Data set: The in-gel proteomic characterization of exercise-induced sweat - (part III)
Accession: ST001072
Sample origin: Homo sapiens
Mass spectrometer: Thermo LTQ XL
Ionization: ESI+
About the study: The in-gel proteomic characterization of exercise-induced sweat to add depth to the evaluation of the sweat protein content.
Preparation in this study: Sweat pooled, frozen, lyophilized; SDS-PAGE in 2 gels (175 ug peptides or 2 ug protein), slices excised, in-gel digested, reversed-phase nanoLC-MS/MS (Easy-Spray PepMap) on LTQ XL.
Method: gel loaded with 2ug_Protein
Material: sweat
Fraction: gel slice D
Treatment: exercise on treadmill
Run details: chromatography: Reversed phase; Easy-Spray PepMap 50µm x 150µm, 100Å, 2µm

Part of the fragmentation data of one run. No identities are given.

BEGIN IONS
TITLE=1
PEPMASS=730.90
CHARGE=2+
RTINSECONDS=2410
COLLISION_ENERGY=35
1314.66 22
1297.69 7
1296.61 8
1246.68 7
1201.43 10
1133.69 26
1054.54 14
1020.51 100
1003.59 5
973.50 4
925.54 11
908.64 8
907.84 7
906.59 24
889.58 4
795.54 10
778.45 25
721.39 6
713.36 11
712.56 4
711.95 4
683.46 5
681.25 5
666.43 8
649.45 16
623.84 26
567.21 6
555.57 5
538.38 4
536.40 30
510.58 5
441.19 8
413.37 5
407.23 14
395.31 5
328.18 11
END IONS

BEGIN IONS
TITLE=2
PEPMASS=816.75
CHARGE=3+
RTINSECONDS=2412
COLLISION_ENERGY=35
1103.84 13
1047.29 26
997.79 100
988.73 4
965.33 4
953.43 6
941.63 23
941.02 37
932.26 10
897.43 6
879.41 4
876.67 34
805.38 3
804.64 7
803.47 10
799.48 7
798.50 6
792.37 5
776.65 47
762.87 3
719.54 4
718.89 14
698.60 4
697.33 7
679.38 8
661.97 22
550.18 4
535.36 4
520.36 6
455.22 4
437.15 7
END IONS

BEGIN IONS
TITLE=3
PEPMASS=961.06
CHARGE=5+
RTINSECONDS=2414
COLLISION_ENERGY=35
1304.16 17
1266.62 6
1265.75 6
1236.92 5
1204.55 64
1203.93 100
1176.78 9
1173.27 6
1169.07 6
1168.38 5
1160.38 5
1151.72 7
1148.64 39
1147.89 12
1147.17 6
1144.71 9
1143.93 18
1142.70 6
1127.61 5
1122.84 6
1104.51 6
1079.98 6
1076.43 5
1074.56 4
943.60 8
938.55 5
934.82 5
928.24 7
918.94 5
911.32 14
904.31 5
903.32 44
860.47 7
746.65 11
654.17 5
653.45 7
END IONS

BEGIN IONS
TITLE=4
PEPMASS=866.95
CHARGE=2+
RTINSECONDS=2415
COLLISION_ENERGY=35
1558.83 8
1471.65 40
1453.56 33
1358.58 16
1340.53 16
1322.42 8
1320.73 35
1287.52 8
1233.75 15
1186.54 7
1134.64 100
1026.60 10
1008.53 9
948.58 37
898.54 8
880.32 10
849.19 10
848.42 5
835.51 55
812.46 15
785.35 10
781.30 6
767.49 11
766.88 6
710.48 6
707.43 36
668.33 10
599.50 7
598.63 8
581.25 13
547.38 13
482.32 12
446.29 14
375.30 18
368.93 6
262.14 14
END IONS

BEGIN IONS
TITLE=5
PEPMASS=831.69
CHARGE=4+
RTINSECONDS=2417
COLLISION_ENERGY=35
1283.66 11
1275.00 10
1108.86 17
1069.24 16
1058.47 43
1027.84 13
1009.46 19
1002.87 10
1001.92 82
1001.12 14
947.70 12
944.03 12
932.65 14
881.85 13
820.37 13
818.67 100
817.30 11
816.46 25
815.51 11
814.44 29
813.44 11
797.87 11
781.34 11
780.37 29
773.80 13
773.03 33
760.79 16
759.73 36
758.50 43
707.59 10
661.67 14
653.51 13
651.06 11
605.59 23
596.67 19
379.90 20
END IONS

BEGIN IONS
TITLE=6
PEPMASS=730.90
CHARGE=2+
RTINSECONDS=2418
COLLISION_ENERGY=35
1314.60 15
1297.59 13
1285.70 8
1246.94 15
1133.60 23
1054.46 12
1036.74 8
1020.65 100
925.29 12
917.36 13
915.13 8
908.50 15
906.58 29
812.48 9
778.54 28
722.29 22
721.43 54
716.08 14
713.55 33
712.54 60
708.19 13
704.57 14
685.58 14
666.39 10
655.51 9
649.59 14
623.92 48
611.31 8
583.75 11
561.04 8
555.38 9
536.35 40
510.99 11
510.35 17
441.32 9
407.33 17
END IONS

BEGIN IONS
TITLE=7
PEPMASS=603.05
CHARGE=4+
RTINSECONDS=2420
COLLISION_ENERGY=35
805.61 4
716.73 4
715.90 100
709.90 18
594.80 7
585.31 6
584.22 5
580.01 11
572.49 7
237.02 6
END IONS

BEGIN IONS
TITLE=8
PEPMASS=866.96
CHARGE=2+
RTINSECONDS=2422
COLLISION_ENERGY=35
1558.78 8
1540.62 5
1471.68 33
1471.08 6
1453.62 29
1419.79 5
1358.60 14
1340.48 15
1322.49 7
1320.82 42
1287.58 9
1233.72 17
1186.71 6
1168.50 5
1134.66 100
1026.67 11
1008.46 9
948.58 38
898.44 8
880.53 9
849.07 12
835.50 54
812.48 16
785.37 10
781.24 8
767.29 13
707.55 35
668.19 12
599.29 9
581.34 12
547.47 13
482.15 14
446.31 16
375.24 16
369.12 5
262.16 14
END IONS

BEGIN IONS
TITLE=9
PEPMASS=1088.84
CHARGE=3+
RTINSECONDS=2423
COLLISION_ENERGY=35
1560.08 9
1519.14 24
1454.50 54
1445.92 9
1437.47 18
1397.46 21
1389.00 10
1373.40 12
1333.46 100
1324.40 17
1251.89 62
1243.33 7
1242.66 8
1234.53 13
1195.75 8
1194.70 44
1187.36 51
1136.85 16
1128.26 11
1072.79 29
1071.74 11
1071.01 19
1036.26 31
1027.72 11
1020.58 15
1016.26 58
1013.10 23
1007.24 13
965.74 15
956.80 10
933.54 22
901.63 25
845.08 9
780.64 8
763.37 8
748.51 8
END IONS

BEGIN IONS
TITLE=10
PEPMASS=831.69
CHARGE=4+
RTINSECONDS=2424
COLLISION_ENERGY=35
1284.49 14
1283.69 16
1109.02 18
1069.28 18
1060.52 15
1058.39 51
1045.73 16
1027.51 15
1002.33 55
1001.63 44
1001.00 15
948.18 15
944.38 16
932.48 15
881.76 15
819.57 12
818.64 100
817.21 22
816.37 28
814.39 27
798.39 30
780.43 24
773.67 23
772.98 22
760.33 18
759.58 18
758.49 45
707.69 15
661.73 14
653.57 17
652.85 12
644.38 14
639.60 12
596.63 15
590.38 13
379.88 17
END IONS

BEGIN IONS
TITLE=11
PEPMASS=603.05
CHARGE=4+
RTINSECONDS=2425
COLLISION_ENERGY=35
963.50 7
948.67 5
716.37 15
715.72 100
715.08 16
710.07 40
594.81 19
593.45 7
590.53 8
586.21 11
585.42 60
584.32 29
583.03 6
582.28 5
579.56 8
574.26 12
572.39 7
567.36 8
566.46 12
558.50 16
554.42 6
547.90 9
543.59 9
538.88 13
529.23 11
513.05 8
510.85 8
488.89 6
474.99 6
474.25 6
455.37 7
374.20 7
359.23 20
357.81 7
342.32 6
237.06 7
END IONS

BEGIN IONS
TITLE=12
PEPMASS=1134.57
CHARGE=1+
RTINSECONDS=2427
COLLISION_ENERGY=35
1118.99 10
1117.65 52
1116.63 100
1115.14 8
1114.14 30
1113.13 15
1111.72 5
1108.20 8
1107.28 5
1105.73 12
1104.63 12
1102.29 7
1101.41 6
1100.52 13
1099.58 15
1098.58 14
1090.67 49
1088.61 6
1084.87 6
1083.48 6
1082.44 6
1081.24 22
1080.56 16
1076.68 13
1072.53 12
1071.65 7
1069.65 5
1043.65 42
1026.55 6
1025.49 6
743.29 7
728.62 10
707.46 6
557.08 5
547.35 5
426.08 6
END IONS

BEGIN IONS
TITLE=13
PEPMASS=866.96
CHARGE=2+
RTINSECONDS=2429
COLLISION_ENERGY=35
1558.79 9
1471.63 39
1453.61 37
1358.57 13
1340.55 17
1320.71 44
1287.54 10
1269.52 7
1233.77 15
1186.66 8
1179.06 7
1134.63 100
1099.17 7
1034.56 7
1026.60 12
1008.40 10
978.09 13
948.58 41
904.55 7
898.53 8
880.41 10
849.17 15
835.51 59
812.45 12
785.38 8
781.27 10
767.23 15
707.43 35
668.21 10
599.41 7
581.28 13
547.39 15
482.31 12
446.29 16
375.40 17
262.24 15
END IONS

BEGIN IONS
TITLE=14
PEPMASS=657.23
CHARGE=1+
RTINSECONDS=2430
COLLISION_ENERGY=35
649.01 14
647.66 34
645.31 11
640.27 7
639.42 81
638.58 78
637.50 12
628.39 15
622.42 7
621.44 13
620.53 14
615.59 8
613.58 14
612.73 12
610.66 7
605.97 6
595.38 6
593.58 6
569.40 5
556.56 8
544.85 8
543.62 29
542.80 10
524.98 5
511.31 9
505.59 6
499.31 8
463.89 7
452.67 6
419.26 8
397.50 7
366.20 100
323.30 7
292.13 7
274.28 12
204.13 52
END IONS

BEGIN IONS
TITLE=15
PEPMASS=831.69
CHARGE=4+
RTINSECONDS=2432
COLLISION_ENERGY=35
1284.40 14
1283.59 13
1108.76 20
1069.21 20
1060.43 13
1058.39 41
1045.67 16
1027.73 12
1004.21 14
1002.29 52
1001.51 55
948.15 17
944.35 22
932.57 16
882.63 18
881.71 19
845.61 14
818.81 100
818.02 40
816.76 27
815.75 17
814.66 22
814.03 15
798.36 19
780.38 24
773.20 45
771.53 13
760.76 19
759.68 34
758.51 50
707.69 16
661.71 15
653.60 13
605.42 20
596.65 21
379.87 24
END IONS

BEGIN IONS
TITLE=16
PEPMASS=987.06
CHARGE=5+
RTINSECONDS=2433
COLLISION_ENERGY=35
1372.71 11
1345.69 22
1345.02 10
1243.02 23
1242.37 100
1236.59 22
1207.40 25
1200.88 35
1173.57 10
1172.66 35
1124.78 10
1112.95 21
1080.08 28
1057.51 13
1037.91 11
1029.45 15
1013.63 20
970.66 16
969.30 45
968.49 24
967.72 15
965.13 10
956.01 20
951.28 9
944.60 22
943.60 10
942.44 10
932.35 76
927.76 13
913.71 10
911.38 11
878.16 35
857.51 11
840.72 12
742.35 20
628.37 36
END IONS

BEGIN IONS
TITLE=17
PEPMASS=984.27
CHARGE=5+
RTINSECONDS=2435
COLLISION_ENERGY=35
1242.88 100
1242.18 8
1237.60 10
1236.69 14
1201.75 6
1198.32 7
1197.26 24
1194.67 7
1193.43 23
1177.48 7
1176.59 11
1175.57 8
1124.95 7
1113.22 24
1107.80 8
1080.19 46
1074.40 7
1050.81 7
1014.20 6
1013.52 14
968.17 8
967.49 28
966.24 23
963.78 8
962.76 33
956.78 7
954.23 6
953.11 11
946.17 8
941.91 6
932.32 95
927.70 14
912.16 8
911.11 16
843.65 5
841.02 7
END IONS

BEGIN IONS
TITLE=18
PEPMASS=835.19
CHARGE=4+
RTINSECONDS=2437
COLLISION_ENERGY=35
1291.03 36
1282.53 13
1204.48 16
1069.47 14
1065.94 14
1065.24 18
1045.65 16
1009.33 43
1008.60 53
999.93 14
951.30 28
947.28 12
932.57 28
890.79 12
882.14 19
855.14 27
822.27 87
821.63 15
820.29 14
819.66 23
818.42 79
817.38 92
816.14 18
803.06 64
797.21 18
780.25 55
765.37 100
759.49 54
758.48 71
719.49 16
714.66 20
661.72 16
658.22 18
653.09 22
605.38 15
379.84 19
END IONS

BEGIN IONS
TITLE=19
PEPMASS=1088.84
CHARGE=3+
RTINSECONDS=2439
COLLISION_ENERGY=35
1519.47 10
1518.75 15
1510.19 9
1454.86 20
1454.24 34
1437.42 19
1397.51 15
1388.98 14
1373.38 17
1333.48 100
1323.97 20
1251.94 57
1251.08 10
1234.44 15
1195.76 10
1194.68 52
1187.41 60
1157.89 9
1128.14 11
1072.62 21
1071.52 24
1070.76 27
1036.68 10
1035.96 21
1027.36 19
1020.59 17
1016.69 26
1015.94 34
1013.08 23
1007.35 15
965.81 13
956.64 9
933.57 21
901.76 21
780.46 9
748.44 9
END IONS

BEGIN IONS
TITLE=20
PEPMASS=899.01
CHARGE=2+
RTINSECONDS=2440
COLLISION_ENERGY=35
1651.86 27
1650.87 72
1538.81 33
1537.76 74
1467.81 20
1466.75 64
1353.65 45
1271.57 26
1225.64 31
1142.77 29
1139.59 23
1138.51 72
1030.74 15
1029.59 68
1011.52 21
1010.56 56
993.44 27
881.65 100
880.63 80
879.92 24
877.78 15
876.70 38
868.40 18
792.80 17
787.49 48
778.43 24
777.47 31
769.57 34
768.42 40
751.49 20
660.47 18
659.47 87
655.46 15
572.42 22
444.34 35
331.33 20
END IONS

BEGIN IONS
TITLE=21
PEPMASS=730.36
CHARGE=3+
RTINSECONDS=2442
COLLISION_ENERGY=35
1268.64 6
1020.55 19
1018.36 21
973.22 16
972.60 8
963.09 8
961.84 63
917.26 9
916.27 12
906.76 6
905.60 66
904.94 100
855.67 78
846.94 33
801.52 9
791.60 27
722.19 10
721.32 13
719.43 6
718.66 13
714.12 6
713.30 11
712.56 23
711.76 14
710.45 6
703.68 6
679.26 10
634.91 7
623.72 6
574.45 10
565.49 6
510.61 6
480.34 8
381.24 8
353.26 15
268.11 6
END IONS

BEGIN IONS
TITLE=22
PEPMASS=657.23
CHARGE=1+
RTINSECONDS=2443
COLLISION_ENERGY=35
648.90 11
648.04 17
642.20 11
640.41 19
639.35 100
638.23 73
635.77 22
634.58 13
628.43 16
624.99 10
622.32 11
621.13 15
619.92 8
613.70 13
611.69 8
610.62 22
607.30 11
601.49 9
549.39 9
545.40 11
544.24 22
543.38 37
542.54 14
539.34 9
528.27 9
526.85 10
525.84 11
508.44 8
499.71 14
497.93 8
464.00 18
413.57 13
366.08 88
292.09 12
274.10 14
204.10 57
END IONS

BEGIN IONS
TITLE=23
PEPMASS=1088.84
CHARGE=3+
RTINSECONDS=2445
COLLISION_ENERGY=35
1519.31 27
1518.65 15
1454.51 98
1445.70 14
1437.03 27
1397.60 21
1389.27 14
1373.49 22
1333.89 55
1333.23 100
1324.40 30
1323.47 14
1251.88 90
1243.39 20
1234.50 19
1195.68 19
1194.66 67
1187.76 32
1187.15 54
1136.83 31
1107.57 12
1072.70 43
1071.45 38
1070.63 35
1036.31 53
1027.36 24
1020.67 24
1016.67 29
1016.03 59
1013.10 28
1007.31 19
965.64 17
933.53 36
901.60 37
780.63 16
748.54 14
END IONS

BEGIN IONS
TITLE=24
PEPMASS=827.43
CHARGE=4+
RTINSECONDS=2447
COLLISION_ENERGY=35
1275.46 18
1058.40 19
1028.29 39
1004.33 14
1001.84 83
995.64 23
993.77 15
992.93 20
948.79 24
947.93 15
944.27 26
942.48 16
938.91 14
882.72 15
816.68 25
815.71 16
814.72 30
814.09 18
812.31 24
811.41 19
810.18 100
809.18 40
808.43 23
805.38 13
791.98 22
781.25 14
780.33 28
774.28 13
773.31 79
771.64 21
758.43 28
754.57 14
707.74 15
644.77 14
640.13 14
615.94 17
END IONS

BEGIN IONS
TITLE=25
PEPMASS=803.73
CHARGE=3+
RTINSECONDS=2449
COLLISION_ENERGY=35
1364.74 10
1251.63 20
1158.73 13
1138.43 11
1119.23 16
1118.32 56
1073.87 65
1073.15 50
1064.36 14
1046.71 27
1045.63 59
981.02 14
980.24 31
971.45 17
959.58 12
958.61 30
915.80 26
858.79 14
858.04 16
795.41 31
792.05 12
789.19 12
788.43 10
786.55 23
785.55 23
777.14 40
770.75 14
769.88 12
765.73 15
742.43 10
716.08 100
710.71 14
683.39 23
682.48 57
553.46 24
523.52 14
END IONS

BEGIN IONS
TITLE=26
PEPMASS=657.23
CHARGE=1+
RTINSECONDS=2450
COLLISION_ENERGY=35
648.68 21
647.62 16
645.19 10
640.25 32
639.34 86
638.54 37
637.80 27
636.98 11
635.54 8
634.39 14
629.53 11
628.28 13
625.18 8
623.26 10
622.37 11
621.29 9
620.05 15
618.94 7
613.28 22
612.27 12
611.12 13
609.77 8
606.89 9
583.00 9
571.66 13
556.85 12
543.97 19
543.34 18
525.47 8
464.11 17
452.45 12
428.43 7
366.10 100
274.13 9
253.14 10
204.01 19
END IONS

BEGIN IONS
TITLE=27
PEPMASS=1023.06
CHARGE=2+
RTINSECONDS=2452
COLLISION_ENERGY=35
1689.87 4
1657.95 5
1657.05 7
1638.91 4
1543.77 8
1519.85 6
1518.88 14
1404.73 6
1403.88 12
1387.80 5
1386.69 16
1297.64 6
1279.71 5
1276.85 36
1275.73 100
1178.69 8
1127.69 3
1005.38 14
1004.46 6
1001.75 4
923.58 7
922.95 5
918.60 11
845.41 4
771.49 4
770.40 21
753.49 4
752.35 13
748.44 12
725.45 3
642.44 7
624.46 5
601.31 4
527.40 3
502.39 5
389.25 7
END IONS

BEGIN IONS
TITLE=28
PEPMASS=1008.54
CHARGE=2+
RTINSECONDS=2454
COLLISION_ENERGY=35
1428.03 12
1315.94 16
1314.83 31
1240.72 12
1227.09 22
1222.69 10
1202.86 34
1201.82 71
1171.76 19
1085.71 17
1084.60 35
1046.68 31
1045.58 73
992.41 10
991.45 42
990.57 19
986.81 14
972.64 26
971.65 60
970.95 12
951.88 68
951.13 100
943.36 12
942.46 20
933.66 30
932.59 89
846.68 10
845.51 32
837.34 55
836.61 78
827.50 9
780.29 22
759.50 12
758.46 35
658.23 11
601.55 17
END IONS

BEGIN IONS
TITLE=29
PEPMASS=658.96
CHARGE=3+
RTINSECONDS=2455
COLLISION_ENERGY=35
1108.72 11
1107.65 22
922.57 7
921.56 17
868.47 8
851.34 27
842.24 22
786.75 73
735.38 20
729.14 28
672.58 8
671.68 100
649.62 9
647.12 8
641.27 16
640.39 14
628.13 12
623.21 22
588.36 26
567.75 9
561.93 42
554.54 29
546.17 10
524.78 19
518.90 9
461.22 12
452.64 8
451.32 17
448.24 56
415.71 8
359.98 7
342.11 10
294.66 8
275.03 14
247.09 21
235.07 12
END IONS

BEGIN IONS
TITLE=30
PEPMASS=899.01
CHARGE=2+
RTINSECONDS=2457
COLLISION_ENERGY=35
1651.91 34
1650.87 64
1538.85 36
1537.78 84
1467.89 20
1466.80 49
1353.87 29
1271.71 36
1225.65 39
1142.61 30
1139.54 17
1138.54 59
1029.58 44
1011.64 16
1010.67 48
993.46 21
882.72 18
881.66 98
880.58 100
879.85 16
877.78 18
876.71 50
867.95 40
826.15 20
787.58 40
781.41 20
778.49 26
777.38 31
770.48 21
769.54 23
768.46 27
750.75 18
659.46 85
572.41 24
444.33 27
331.16 17
END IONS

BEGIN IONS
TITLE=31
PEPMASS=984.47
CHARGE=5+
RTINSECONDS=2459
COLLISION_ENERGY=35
1242.68 100
1236.99 12
1236.20 6
1210.46 8
1198.44 6
1197.48 27
1196.84 6
1193.94 7
1193.26 17
1177.78 7
1176.67 14
1175.54 7
1113.25 22
1108.52 7
1080.88 6
1080.18 28
1051.44 9
1013.34 18
972.65 8
969.58 17
967.53 21
966.41 22
963.71 27
962.78 45
962.12 12
956.93 21
953.34 10
948.31 11
946.32 10
942.26 9
933.94 7
932.23 64
928.75 9
927.97 19
911.21 17
840.87 8
END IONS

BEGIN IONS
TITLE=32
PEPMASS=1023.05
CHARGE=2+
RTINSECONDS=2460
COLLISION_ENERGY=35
1657.77 9
1656.65 7
1612.91 6
1544.67 8
1525.93 12
1519.76 16
1518.77 14
1404.84 9
1403.84 11
1387.88 10
1386.84 11
1297.61 7
1279.74 6
1277.90 18
1276.77 79
1275.72 100
1226.73 8
1179.65 6
1006.38 9
1005.33 9
1002.18 5
923.71 11
923.02 6
918.52 12
845.36 9
771.41 5
770.37 22
753.54 5
752.43 20
748.55 12
742.45 6
642.37 9
638.64 6
527.21 5
502.38 8
389.34 12
END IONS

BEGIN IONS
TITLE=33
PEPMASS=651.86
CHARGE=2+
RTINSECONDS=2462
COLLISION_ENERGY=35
1156.57 17
1138.71 8
1138.09 4
1102.63 100
1084.75 6
1057.51 25
1039.49 10
987.54 27
969.50 4
928.46 24
910.51 11
874.53 75
857.46 21
856.61 7
839.44 17
759.50 35
744.31 14
726.34 16
708.14 12
672.50 13
634.08 6
631.28 5
595.37 4
559.37 37
552.01 4
544.21 19
542.87 4
526.35 4
446.33 41
429.31 7
401.27 7
375.24 19
357.34 14
316.18 24
246.21 15
201.10 10
END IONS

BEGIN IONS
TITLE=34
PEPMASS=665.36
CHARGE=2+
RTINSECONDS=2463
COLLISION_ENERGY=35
1183.58 11
1102.69 100
1102.02 7
1084.62 19
1083.65 6
1082.72 13
987.61 39
955.57 18
953.56 7
884.47 14
882.44 8
874.50 62
759.47 19
656.43 6
655.44 47
648.12 13
647.44 18
646.55 28
637.53 7
636.14 7
629.55 9
608.46 6
600.46 13
571.38 10
566.44 6
559.64 20
516.38 7
456.10 12
446.26 31
375.22 16
357.26 17
343.14 17
246.25 9
228.03 16
211.21 8
200.11 9
END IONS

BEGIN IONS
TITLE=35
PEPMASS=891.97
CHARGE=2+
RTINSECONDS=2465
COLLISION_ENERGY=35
1187.78 6
1186.74 19
1088.61 32
1087.61 100
771.16 67
728.48 7
697.38 7
696.37 35
678.31 12
597.40 5
583.33 5
579.34 8
454.22 6
355.17 4
END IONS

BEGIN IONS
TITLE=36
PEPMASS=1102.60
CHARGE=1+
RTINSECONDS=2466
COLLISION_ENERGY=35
1085.69 49
1084.61 73
1083.64 36
1082.07 14
1079.79 12
987.64 59
956.52 33
938.39 27
920.50 14
874.51 20
857.34 75
843.37 21
839.36 51
825.49 18
759.51 100
744.41 26
728.48 21
726.33 27
724.28 15
710.27 35
657.25 30
643.21 13
639.31 23
615.30 13
611.32 15
595.13 23
559.43 35
544.19 29
526.18 35
524.22 17
498.31 13
496.24 20
446.34 29
428.97 17
413.31 18
357.39 15
END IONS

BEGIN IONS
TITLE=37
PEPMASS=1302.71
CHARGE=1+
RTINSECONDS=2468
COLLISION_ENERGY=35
1285.69 38
1284.82 85
1284.11 44
1272.98 29
1267.85 27
1156.29 31
1138.77 22
1120.37 24
1102.52 20
1057.42 48
1039.57 51
1025.31 20
1021.55 19
987.69 100
928.48 18
926.55 23
910.17 27
863.60 18
857.57 31
839.44 38
821.43 23
797.19 24
759.46 89
744.46 28
742.54 18
726.18 61
724.37 26
708.26 63
613.20 23
595.23 44
593.99 21
559.46 38
544.32 19
526.29 31
446.13 35
410.96 19
END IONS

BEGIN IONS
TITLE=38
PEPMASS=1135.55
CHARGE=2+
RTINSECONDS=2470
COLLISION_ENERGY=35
1740.85 4
1654.98 6
1653.90 16
1414.74 8
1258.64 6
1050.79 13
1001.25 100
992.31 6
827.65 3
END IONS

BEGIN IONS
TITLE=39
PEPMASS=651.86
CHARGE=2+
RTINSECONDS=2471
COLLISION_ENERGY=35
1156.59 27
1138.60 16
1102.64 100
1057.51 27
1045.57 15
1039.48 12
1002.45 25
987.71 34
932.67 10
928.37 16
909.90 11
887.57 10
874.47 66
857.47 22
856.76 12
839.50 10
759.60 34
758.69 10
744.25 10
726.31 17
642.84 17
636.59 16
635.44 9
634.33 20
633.25 43
631.38 15
629.23 11
593.57 11
559.49 36
544.13 18
446.30 52
431.12 9
429.52 11
357.09 13
316.14 25
246.18 23
END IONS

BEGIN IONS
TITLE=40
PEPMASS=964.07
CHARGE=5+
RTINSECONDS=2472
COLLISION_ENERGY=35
1403.69 5
1402.62 7
1308.84 5
1270.70 4
1241.94 6
1204.23 100
1203.54 13
1176.86 4
1172.40 9
1171.28 4
1170.36 5
1154.92 5
1152.12 25
1147.69 13
1117.51 4
1114.27 5
1113.47 5
1104.37 4
1078.75 4
1076.37 4
945.91 4
942.65 4
941.57 4
937.81 6
935.37 4
931.57 5
911.83 4
911.13 5
903.42 27
887.30 4
779.79 6
746.70 7
744.18 19
735.45 3
653.44 4
550.34 6
END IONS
